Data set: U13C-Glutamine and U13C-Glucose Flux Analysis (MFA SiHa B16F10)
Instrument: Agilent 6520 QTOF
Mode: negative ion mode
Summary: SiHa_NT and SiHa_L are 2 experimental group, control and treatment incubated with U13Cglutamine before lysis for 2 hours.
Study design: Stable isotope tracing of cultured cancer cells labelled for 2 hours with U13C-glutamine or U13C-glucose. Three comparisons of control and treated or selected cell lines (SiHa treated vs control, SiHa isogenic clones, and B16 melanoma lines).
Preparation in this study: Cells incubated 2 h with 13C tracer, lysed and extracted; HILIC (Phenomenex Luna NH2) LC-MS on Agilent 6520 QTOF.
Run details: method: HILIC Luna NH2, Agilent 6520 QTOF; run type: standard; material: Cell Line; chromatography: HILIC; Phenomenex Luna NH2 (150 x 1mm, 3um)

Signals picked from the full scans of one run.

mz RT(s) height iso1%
880.024 1009 1.2e3 -
428.941 1010 2.1e3 -
306.861 1010 2.1e3 -
387.003 1010 1.7e3 28
422.953 1010 1.5e3 -
389.837 1010 1.4e3 -
254.917 1010 1.1e3 -
256.964 1010 1.1e3 -
309.861 1011 2.2e3 -
426.931 1011 1.6e3 -
427.941 1011 1.1e3 -
387.838 1012 2.0e3 -
356.995 1012 1.9e3 -
290.043 1012 1.8e3 -
287.958 1012 1.7e3 -
455.102 1012 1.4e3 -
334.868 1012 9.8e2 -
311.860 1013 1.2e3 -
198.958 1014 1.7e3 -
270.951 1015 2.0e3 -
116.967 1015 1.0e3 -
260.032 1016 1.7e3 -
623.377 1020 1.1e3 -
418.912 1021 1.3e3 -
116.968 1021 1.3e3 -
475.304 1022 1.6e3 -
208.938 1023 1.7e3 -
261.131 1023 1.5e3 -
309.859 1023 1.5e3 -
209.073 1023 1.2e3 -
257.931 1023 1.0e3 -
384.839 1024 1.8e3 -
335.906 1025 2.4e3 -
386.836 1025 1.6e3 -
398.868 1025 1.4e3 -
424.948 1025 1.2e3 -
388.836 1026 2.5e3 -
427.946 1026 1.5e3 -
398.864 1026 1.5e3 -
291.102 1026 1.4e3 -
437.974 1026 1.3e3 -
371.870 1026 1.2e3 -
426.944 1027 2.2e3 -
425.945 1027 2.2e3 -
422.948 1027 1.8e3 -
137.941 1027 1.2e3 -
210.935 1027 1.1e3 -
274.890 1028 2.2e3 -
430.942 1028 1.5e3 -
392.838 1029 1.7e3 -
438.969 1029 1.5e3 -
345.017 1029 1.1e3 -
430.253 1029 9.8e2 -
311.905 1030 1.6e3 -
241.875 1030 1.6e3 -
247.050 1030 1.2e3 -
434.253 1030 1.1e3 -
210.975 1030 1.0e3 -
393.832 1030 1.0e3 -
353.960 1031 2.4e3 -
476.851 1031 1.2e3 -
437.785 1031 1.2e3 -
202.058 1031 1.2e3 -
446.265 1031 1.0e3 -
358.964 1032 1.7e3 -
452.795 1032 1.3e3 -
433.270 1032 1.1e3 -
218.864 1032 9.6e2 -
454.796 1033 2.3e3 -
219.864 1033 1.8e3 -
438.784 1033 1.7e3 -
380.820 1033 1.6e3 -
221.863 1033 1.3e3 -
450.798 1033 1.3e3 -
367.975 1033 1.2e3 -
298.841 1033 1.0e3 -
355.960 1034 2.5e3 -
222.864 1034 2.2e3 -
372.820 1034 1.9e3 -
436.784 1034 1.7e3 -
216.866 1034 1.5e3 -
353.873 1034 1.3e3 -
372.972 1034 1.2e3 -
297.841 1034 1.1e3 -
367.971 1034 1.1e3 -
494.902 1034 9.7e2 -
350.959 1035 2.3e3 -
370.971 1035 2.1e3 -
375.820 1035 2.0e3 -
498.751 1035 1.4e3 -
458.803 1035 1.3e3 74
224.865 1035 1.3e3 -
364.975 1035 1.2e3 -
516.765 1035 9.8e2 -
355.965 1036 2.1e3 -
377.819 1036 1.9e3 -
196.911 1036 1.4e3 -
435.787 1036 1.4e3 -
233.053 1036 1.4e3 -
420.234 1036 1.1e3 -
369.975 1036 1.1e3 -
437.791 1036 1.0e3 -
500.753 1036 9.7e2 -
376.819 1037 2.5e3 -
453.797 1037 1.9e3 -
370.975 1037 1.9e3 -
220.862 1037 1.8e3 -
368.977 1037 1.7e3 -
311.901 1037 1.5e3 -
452.799 1037 9.9e2 -
492.905 1037 9.7e2 -
390.838 1038 1.7e3 -
374.823 1038 1.5e3 -
300.842 1038 1.4e3 -
447.277 1038 1.2e3 -
319.855 1038 1.1e3 -
461.293 1040 1.7e3 -
116.968 1040 1.3e3 -
221.867 1040 1.1e3 -
437.783 1040 1.1e3 -
235.115 1040 1.0e3 -
210.936 1040 1.0e3 -
397.869 1041 2.0e3 -
214.921 1041 1.5e3 -
241.872 1041 1.2e3 -
272.890 1042 1.7e3 -
418.254 1042 1.2e3 -
133.010 1043 1.3e3 -
458.809 1043 1.1e3 -
211.082 1045 2.0e3 -
489.297 1045 1.4e3 -
377.194 1045 1.4e3 -
433.281 1045 1.1e3 -
487.294 1045 1.0e3 -
259.029 1045 9.8e2 -
356.974 1047 1.9e3 -
364.894 1047 1.3e3 -
601.323 1047 1.3e3 -
304.173 1047 1.2e3 -
194.942 1048 2.1e3 -
146.034 1048 1.8e3 -
559.281 1048 1.6e3 -
261.135 1048 1.5e3 -
257.934 1048 9.7e2 -
263.102 1049 1.7e3 -
491.300 1049 1.2e3 -
348.920 1049 1.2e3 -
456.827 1050 1.9e3 -
433.275 1050 1.1e3 -
414.879 1051 1.9e3 -
475.309 1051 1.9e3 -
353.861 1051 1.4e3 -
545.270 1051 1.3e3 -
320.169 1051 1.2e3 -
476.848 1052 1.6e3 -
247.051 1052 1.5e3 -
306.155 1052 1.0e3 -
248.976 1053 1.8e3 -
214.921 1053 1.8e3 -
503.222 1053 1.6e3 -
225.052 1053 1.1e3 -
134.979 1053 1.1e3 -
361.195 1054 1.8e3 -
447.276 1054 1.3e3 -
438.974 1054 1.2e3 -
291.035 1054 1.2e3 -
432.840 1054 1.2e3 -
88.994 1054 1.1e3 -
353.863 1055 1.7e3 -
273.015 1055 1.5e3 -
517.238 1055 1.2e3 -
138.943 1055 1.1e3 -
257.930 1055 1.0e3 -
354.862 1056 1.5e3 -
531.262 1056 1.5e3 -
489.284 1056 1.4e3 -
438.969 1056 1.3e3 -
157.126 1057 1.0e3 -
288.912 1058 1.8e3 -
318.869 1058 1.3e3 -
623.380 1058 1.1e3 -
404.234 1059 1.5e3 -
210.933 1059 1.1e3 -
418.251 1060 1.4e3 -
340.986 1060 1.3e3 -
210.939 1060 1.2e3 -
447.270 1060 1.1e3 -
155.066 1060 1.1e3 -
377.189 1061 1.4e3 -
133.013 1062 1.9e3 -
330.910 1062 1.5e3 -
325.025 1062 1.0e3 -
519.325 1062 1.0e3 -
356.992 1063 1.2e3 -
331.000 1064 2.0e3 -
256.965 1064 1.3e3 -
431.237 1064 1.1e3 -
699.391 1064 1.1e3 -
437.978 1065 1.9e3 -
288.916 1065 1.7e3 -
